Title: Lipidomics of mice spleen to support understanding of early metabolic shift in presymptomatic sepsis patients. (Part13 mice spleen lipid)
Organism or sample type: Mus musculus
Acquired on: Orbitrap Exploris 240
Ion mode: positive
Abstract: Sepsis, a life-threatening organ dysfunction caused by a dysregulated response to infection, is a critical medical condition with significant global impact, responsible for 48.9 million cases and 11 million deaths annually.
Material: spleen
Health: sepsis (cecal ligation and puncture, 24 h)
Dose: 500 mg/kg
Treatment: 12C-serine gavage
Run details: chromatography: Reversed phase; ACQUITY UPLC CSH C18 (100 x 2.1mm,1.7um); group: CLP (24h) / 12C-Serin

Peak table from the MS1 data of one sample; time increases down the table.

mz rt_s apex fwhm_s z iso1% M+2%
203.081 405 3.9e5 10 - - -
855.514 405 3.6e5 7 - - -
870.480 405 3.5e5 6 1 75 -
911.566 405 3.4e5 5 - - -
685.565 405 2.8e5 4 1 61 -
823.525 405 2.7e5 6 - - -
238.099 405 2.5e5 34 - - -
440.358 405 2.3e5 24 - - -
741.527 406 2.4e6 9 1 34 15
371.241 406 4.8e5 14 - - -
520.224 406 3.8e5 7 1 52 -
860.450 406 3.3e5 6 1 62 47
892.259 406 3.0e5 4 1 76 -
556.442 406 2.2e5 21 - - -
836.198 407 1.2e6 7 - - -
837.200 407 1.1e6 7 1 82 38
274.274 407 2.5e5 63 - - -
726.059 407 2.5e5 3 - - -
801.162 407 2.3e5 5 - - -
864.229 407 5.2e5 7 1 75 74
865.624 407 2.4e5 5 1 49 -
774.046 407 2.1e5 12 1 76 -
640.231 408 9.8e5 7 1 60 39
629.195 408 2.3e5 41 - - -
894.261 408 2.2e5 6 - - -
844.525 409 9.8e5 7 1 56 27
790.576 409 6.2e5 8 1 54 -
890.525 410 3.1e5 10 1 76 -
770.570 411 1.6e6 10 1 51 13
764.559 411 2.5e5 6 - - -
910.218 412 5.2e5 16 1 82 -
943.229 412 4.1e5 7 - - -
772.528 413 2.4e6 7 1 52 16
954.244 413 4.2e5 9 1 75 68
916.194 413 3.7e5 16 1 33 -
744.494 413 2.5e5 7 1 44 -
728.521 413 1.4e6 9 1 39 -
968.259 413 7.5e5 9 1 80 88
940.228 414 9.4e5 10 1 79 73
1166.137 416 2.4e5 7 1 63 47
